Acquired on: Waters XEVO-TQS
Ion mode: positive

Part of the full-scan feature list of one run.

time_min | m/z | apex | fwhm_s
7.65 | 216.872 | 3.4e6 | 5
7.65 | 183.509 | 3.1e6 | 7
7.67 | 534.716 | 7.4e6 | 5
7.67 | 534.780 | 7.0e6 | 4
7.67 | 273.095 | 5.0e6 | 7
7.67 | 161.031 | 4.1e6 | 17
7.67 | 273.031 | 3.7e6 | 12
7.67 | 177.041 | 3.4e6 | 9
7.69 | 166.923 | 5.0e6 | 43
7.69 | 217.064 | 3.7e6 | 15
7.69 | 161.287 | 3.4e6 | 7
7.69 | 124.976 | 3.4e6 | 5
7.69 | 174.159 | 3.1e6 | 9
7.70 | 180.435 | 4.7e6 | 31
7.70 | 122.286 | 4.5e6 | 8
7.70 | 217.256 | 4.3e6 | 10
7.70 | 227.566 | 3.8e6 | 17
7.70 | 120.557 | 3.3e6 | 14
7.72 | 159.174 | 4.9e6 | 14
7.72 | 216.936 | 4.5e6 | 8
7.72 | 217.000 | 4.1e6 | 13
7.72 | 217.320 | 3.5e6 | 14
7.72 | 110.631 | 3.2e6 | 10
7.74 | 133.686 | 4.2e6 | 7
7.74 | 158.533 | 3.8e6 | 11
7.74 | 133.750 | 3.8e6 | 22
7.74 | 134.006 | 3.4e6 | 20
7.75 | 134.198 | 3.8e6 | 16
7.75 | 211.685 | 3.7e6 | 9
7.75 | 166.730 | 3.5e6 | 27
7.75 | 166.282 | 3.3e6 | 6
7.75 | 195.099 | 3.2e6 | 10
7.77 | 120.685 | 4.9e6 | 20
7.77 | 56.257 | 4.6e6 | 79
7.77 | 182.932 | 4.3e6 | 43
7.77 | 159.238 | 3.6e6 | 35
7.77 | 174.095 | 3.3e6 | 18
7.79 | 55.681 | 4.8e6 | 136
7.79 | 161.095 | 3.6e6 | 11
7.79 | 128.498 | 3.1e6 | 9
7.80 | 227.886 | 4.3e6 | 9
7.80 | 606.038 | 4.2e6 | 10
7.80 | 188.696 | 3.5e6 | 4
7.82 | 120.813 | 4.8e6 | 22
7.82 | 240.053 | 3.9e6 | 17
7.82 | 121.838 | 3.4e6 | 22
7.84 | 167.115 | 4.7e6 | 158
7.84 | 176.785 | 4.2e6 | 14
7.84 | 177.105 | 4.2e6 | 13
7.84 | 121.774 | 3.7e6 | 15
7.85 | 158.982 | 5.2e6 | 43
7.85 | 223.020 | 4.8e6 | 5
7.85 | 304.983 | 4.4e6 | 15
7.85 | 199.070 | 4.2e6 | 9
7.85 | 261.056 | 4.2e6 | 12
7.85 | 158.661 | 4.1e6 | 6
7.85 | 222.891 | 3.7e6 | 8
7.85 | 186.903 | 3.6e6 | 15
7.85 | 305.431 | 3.6e6 | 7
7.87 | 260.992 | 4.9e6 | 22
7.87 | 321.696 | 4.8e6 | 15
7.87 | 121.262 | 4.4e6 | 50
7.87 | 121.966 | 4.3e6 | 5
7.87 | 134.070 | 4.3e6 | 19
7.87 | 260.800 | 4.1e6 | 14
7.87 | 121.198 | 4.0e6 | 23
7.87 | 161.159 | 3.9e6 | 12
7.87 | 152.962 | 3.5e6 | 6
7.87 | 142.908 | 3.0e6 | 5
7.89 | 130.548 | 6.3e6 | 15
7.89 | 304.855 | 5.2e6 | 13
7.89 | 122.158 | 4.8e6 | 28
7.89 | 158.149 | 4.6e6 | 20
7.89 | 239.925 | 4.3e6 | 12
7.89 | 158.854 | 4.3e6 | 8
7.89 | 121.902 | 4.0e6 | 6
7.89 | 240.309 | 3.9e6 | 13
7.89 | 173.647 | 3.8e6 | 59
7.90 | 228.399 | 3.6e6 | 19
7.92 | 475.620 | 7.8e6 | 9
7.92 | 454.876 | 7.1e6 | 9
7.92 | 455.068 | 5.4e6 | 5
7.92 | 321.760 | 5.3e6 | 37
7.92 | 476.389 | 5.2e6 | 5
7.92 | 475.812 | 5.1e6 | 6
7.92 | 455.260 | 5.0e6 | 4
7.92 | 476.068 | 4.8e6 | 5
7.92 | 240.245 | 4.6e6 | 13
7.92 | 117.547 | 4.6e6 | 32
7.92 | 227.758 | 4.5e6 | 11
7.92 | 305.496 | 4.5e6 | 16
7.92 | 240.181 | 4.3e6 | 10
7.92 | 183.316 | 3.3e6 | 8
7.94 | 452.699 | 7.7e6 | 9
7.94 | 475.684 | 7.4e6 | 7
7.94 | 454.940 | 6.8e6 | 6
7.94 | 474.788 | 6.6e6 | 7
7.94 | 110.759 | 5.8e6 | 26
7.94 | 159.110 | 5.2e6 | 69
7.94 | 455.132 | 5.2e6 | 5
